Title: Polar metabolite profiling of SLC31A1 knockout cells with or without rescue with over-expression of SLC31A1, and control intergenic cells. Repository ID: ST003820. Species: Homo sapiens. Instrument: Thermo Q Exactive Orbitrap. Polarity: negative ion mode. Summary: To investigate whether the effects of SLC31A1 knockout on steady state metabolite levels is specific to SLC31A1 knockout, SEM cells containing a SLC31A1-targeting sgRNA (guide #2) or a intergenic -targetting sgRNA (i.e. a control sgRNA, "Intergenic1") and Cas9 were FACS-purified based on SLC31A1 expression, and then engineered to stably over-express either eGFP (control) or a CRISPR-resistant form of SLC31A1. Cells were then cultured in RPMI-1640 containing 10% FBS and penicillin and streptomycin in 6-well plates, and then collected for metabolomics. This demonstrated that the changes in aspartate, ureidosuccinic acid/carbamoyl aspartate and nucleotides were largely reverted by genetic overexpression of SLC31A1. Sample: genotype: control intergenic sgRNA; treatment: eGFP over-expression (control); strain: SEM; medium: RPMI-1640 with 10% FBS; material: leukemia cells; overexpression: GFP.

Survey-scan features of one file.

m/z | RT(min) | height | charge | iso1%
878.710 | 17.88 | 5.6e5 | - | -
82.975 | 17.88 | 5.5e5 | - | -
295.405 | 17.88 | 5.2e5 | - | -
230.947 | 17.88 | 4.2e5 | - | -
683.775 | 17.88 | 4.2e5 | - | -
646.788 | 17.88 | 3.8e5 | - | -
183.984 | 17.88 | 3.7e5 | - | -
474.848 | 17.88 | 3.6e5 | - | -
440.829 | 17.88 | 3.5e5 | - | -
174.955 | 17.88 | 3.4e5 | - | -
311.930 | 17.88 | 3.4e5 | - | -
482.872 | 17.88 | 3.3e5 | - | -
696.771 | 17.88 | 3.1e5 | - | -
759.255 | 17.88 | 3.1e5 | - | -
387.879 | 17.90 | 1.4e6 | - | -
520.846 | 17.90 | 5.6e5 | - | -
864.718 | 17.91 | 3.6e6 | 1 | 15
897.704 | 17.91 | 2.7e6 | - | -
692.782 | 17.91 | 2.5e6 | - | -
970.682 | 17.91 | 2.4e6 | - | -
908.707 | 17.91 | 2.4e6 | - | -
246.942 | 17.91 | 2.2e6 | - | -
507.836 | 17.91 | 1.8e6 | - | -
526.829 | 17.91 | 1.5e6 | - | -
686.278 | 17.91 | 1.5e6 | 2 | 61
354.892 | 17.91 | 1.3e6 | - | -
343.896 | 17.91 | 1.2e6 | - | -
228.920 | 17.91 | 1.2e6 | - | -
586.818 | 17.91 | 1.1e6 | - | -
838.055 | 17.91 | 1.1e6 | - | -
334.875 | 17.91 | 9.9e5 | - | -
228.943 | 17.91 | 8.1e5 | - | -
91.639 | 17.91 | 6.0e5 | - | -
268.909 | 17.91 | 5.9e5 | - | -
270.942 | 17.91 | 5.6e5 | - | -
917.699 | 17.91 | 5.2e5 | - | -
547.327 | 17.91 | 4.6e5 | - | -
205.966 | 17.91 | 4.0e5 | - | -
220.919 | 17.91 | 3.9e5 | - | -
219.969 | 17.91 | 3.6e5 | - | -
414.882 | 17.91 | 3.3e5 | - | -
162.904 | 17.91 | 3.2e5 | - | -
228.839 | 17.91 | 3.1e5 | - | -
76.200 | 17.91 | 2.9e5 | - | -
527.330 | 17.91 | 2.8e5 | - | -
951.689 | 17.91 | 2.7e5 | - | -
335.398 | 17.93 | 1.4e6 | - | -
877.708 | 17.94 | 2.8e6 | - | -
348.888 | 17.94 | 1.7e6 | - | -
666.281 | 17.94 | 1.5e6 | 2 | 67
294.921 | 17.94 | 1.5e6 | - | -
719.263 | 17.94 | 1.4e6 | 2 | 102
270.928 | 17.94 | 1.3e6 | - | -
296.919 | 17.94 | 1.3e6 | - | -
931.693 | 17.94 | 1.1e6 | - | -
548.830 | 17.94 | 9.9e5 | - | -
254.928 | 17.94 | 8.6e5 | - | -
732.092 | 17.94 | 8.1e5 | - | -
845.223 | 17.94 | 8.0e5 | 2 | 93
739.760 | 17.94 | 7.6e5 | - | -
171.960 | 17.94 | 7.5e5 | - | -
895.368 | 17.94 | 6.6e5 | - | -
653.793 | 17.94 | 5.9e5 | 1 | 67
449.861 | 17.94 | 5.7e5 | - | -
207.953 | 17.94 | 4.9e5 | - | -
262.919 | 17.94 | 4.8e5 | - | -
334.913 | 17.94 | 4.5e5 | - | -
378.903 | 17.94 | 4.3e5 | - | -
91.638 | 17.94 | 4.3e5 | - | -
334.869 | 17.94 | 4.1e5 | - | -
79.865 | 17.94 | 3.8e5 | - | -
294.890 | 17.94 | 3.1e5 | - | -
454.853 | 17.94 | 3.1e5 | - | -
247.962 | 17.94 | 3.0e5 | - | -
70.313 | 17.94 | 2.7e5 | - | -
772.245 | 17.96 | 1.1e6 | - | -
792.241 | 17.96 | 8.9e5 | 2 | 80
873.377 | 17.96 | 8.0e5 | - | -
297.914 | 17.96 | 3.9e5 | - | -
173.957 | 17.96 | 3.5e5 | - | -
966.010 | 17.96 | 3.1e5 | - | -
388.380 | 17.96 | 2.8e5 | - | -
162.954 | 17.99 | 1.2e6 | - | -
228.943 | 17.99 | 7.9e5 | - | -
268.913 | 17.99 | 5.6e5 | - | -
100.987 | 17.99 | 4.2e5 | - | -
720.765 | 17.99 | 3.1e5 | - | -
878.709 | 17.99 | 2.7e5 | - | -
144.975 | 18.02 | 3.3e6 | - | -
188.956 | 18.02 | 1.2e6 | - | -
191.950 | 18.02 | 3.8e5 | - | -
257.982 | 18.02 | 3.7e5 | - | -
150.962 | 18.02 | 3.5e5 | - | -
185.976 | 18.02 | 3.0e5 | - | -
148.964 | 18.02 | 3.0e5 | - | -
228.916 | 18.04 | 5.3e5 | - | -
162.904 | 18.04 | 2.7e5 | - | -
779.730 | 18.07 | 5.5e5 | - | -
746.744 | 18.07 | 5.5e5 | - | -
102.990 | 18.07 | 3.7e5 | - | -
228.916 | 18.07 | 3.4e5 | - | -
231.943 | 18.07 | 3.1e5 | - | -
266.929 | 18.07 | 2.9e5 | - | -
620.784 | 18.09 | 7.6e5 | 1 | 16
946.664 | 18.10 | 7.0e5 | - | -
567.802 | 18.10 | 6.7e5 | 1 | 8
673.767 | 18.10 | 5.8e5 | 1 | 31
228.942 | 18.10 | 4.1e5 | - | -
799.726 | 18.10 | 3.7e5 | - | -
100.988 | 18.10 | 2.7e5 | - | -
257.981 | 18.10 | 2.7e5 | - | -
693.763 | 18.12 | 6.4e5 | 1 | 26
640.780 | 18.12 | 6.3e5 | - | -
138.941 | 18.12 | 3.6e6 | - | -
355.873 | 18.12 | 2.9e6 | 1 | 9
408.855 | 18.12 | 2.9e6 | 1 | 11
375.869 | 18.12 | 2.9e6 | 1 | 8
562.799 | 18.12 | 2.8e6 | 1 | 7
342.883 | 18.12 | 1.4e6 | 1 | 10
840.699 | 18.12 | 1.2e6 | - | -
668.764 | 18.12 | 7.7e5 | - | -
726.749 | 18.12 | 4.6e5 | - | -
708.756 | 18.12 | 3.9e5 | - | -
575.789 | 18.12 | 3.8e5 | - | -
409.357 | 18.12 | 3.5e5 | - | -
461.838 | 18.12 | 3.4e5 | - | -
524.805 | 18.12 | 3.4e5 | - | -
774.727 | 18.12 | 3.0e5 | - | -
701.749 | 18.12 | 3.0e5 | - | -
880.691 | 18.12 | 2.6e5 | - | -
648.768 | 18.14 | 3.4e5 | 2 | 40
628.771 | 18.15 | 2.7e6 | 1 | 11
734.736 | 18.15 | 9.3e5 | - | -
496.827 | 18.15 | 6.1e5 | - | -
681.754 | 18.15 | 5.3e5 | 1 | 32
500.825 | 18.15 | 3.5e5 | - | -
469.824 | 18.15 | 3.2e5 | - | -
962.636 | 18.15 | 3.0e5 | - | -
644.745 | 18.18 | 1.3e6 | 1 | 10
856.674 | 18.18 | 5.8e5 | - | -
750.709 | 18.18 | 5.2e5 | - | -
684.738 | 18.18 | 4.3e5 | 1 | 19
656.754 | 18.18 | 2.9e5 | 1 | 30
636.758 | 18.18 | 2.9e5 | - | -
689.740 | 18.18 | 2.7e5 | - | -
578.773 | 18.19 | 1.6e6 | 1 | 7
424.829 | 18.19 | 6.9e5 | 1 | 39
284.898 | 18.20 | 3.8e6 | 1 | 3
538.781 | 18.20 | 2.7e6 | 1 | 7
363.860 | 18.20 | 1.1e6 | 1 | 16
222.924 | 18.20 | 9.3e5 | - | -
660.719 | 18.20 | 7.1e5 | 1 | 21
288.896 | 18.20 | 5.8e5 | - | -
328.888 | 18.20 | 5.5e5 | - | -
383.856 | 18.20 | 4.9e5 | - | -
371.847 | 18.20 | 4.4e5 | 1 | 14
766.683 | 18.20 | 4.0e5 | - | -
872.647 | 18.20 | 3.6e5 | - | -
272.901 | 18.20 | 3.0e5 | - | -
700.711 | 18.20 | 2.8e5 | - | -
594.747 | 18.23 | 8.7e5 | 1 | 7
261.883 | 18.23 | 4.4e5 | - | -
554.755 | 18.25 | 1.5e6 | - | -
556.753 | 18.25 | 3.4e5 | - | -
448.790 | 18.26 | 3.7e6 | 1 | 6
488.783 | 18.26 | 2.2e6 | 1 | 6
262.878 | 18.26 | 2.2e6 | 1 | 3
570.729 | 18.26 | 9.8e5 | 1 | 9
300.872 | 18.26 | 8.6e5 | - | -
161.957 | 18.26 | 7.3e5 | - | -
140.940 | 18.26 | 7.2e5 | - | -
676.693 | 18.26 | 5.7e5 | 1 | 19
184.929 | 18.26 | 4.8e5 | - | -
344.862 | 18.26 | 3.2e5 | - | -
504.757 | 18.28 | 1.4e6 | - | -
610.721 | 18.28 | 4.8e5 | 1 | 4
304.870 | 18.28 | 5.9e5 | - | -
506.755 | 18.28 | 4.5e5 | - | -
522.729 | 18.28 | 3.2e5 | - | -
548.747 | 18.28 | 3.2e5 | - | -
238.897 | 18.28 | 2.7e5 | - | -
343.829 | 18.28 | 2.6e5 | - | -
464.764 | 18.30 | 2.3e6 | 1 | 6
316.846 | 18.30 | 2.8e5 | - | -
200.942 | 18.31 | 2.7e6 | 1 | 3
156.952 | 18.31 | 2.2e6 | - | -
586.703 | 18.31 | 6.6e5 | - | -
692.667 | 18.31 | 3.6e5 | 1 | 19
105.019 | 18.31 | 3.6e5 | - | -
626.695 | 18.31 | 3.2e5 | - | -
398.792 | 18.34 | 3.0e6 | - | -
194.908 | 18.34 | 3.0e6 | - | -
344.823 | 18.34 | 1.6e6 | 1 | 4
520.731 | 18.34 | 9.0e5 | 1 | 3
196.906 | 18.34 | 4.6e5 | - | -
226.018 | 18.34 | 2.8e5 | - | -
400.790 | 18.36 | 8.3e5 | - | -
602.677 | 18.36 | 4.2e5 | 1 | 5
128.035 | 18.36 | 1.8e6 | - | -
480.738 | 18.36 | 1.5e6 | 1 | 4
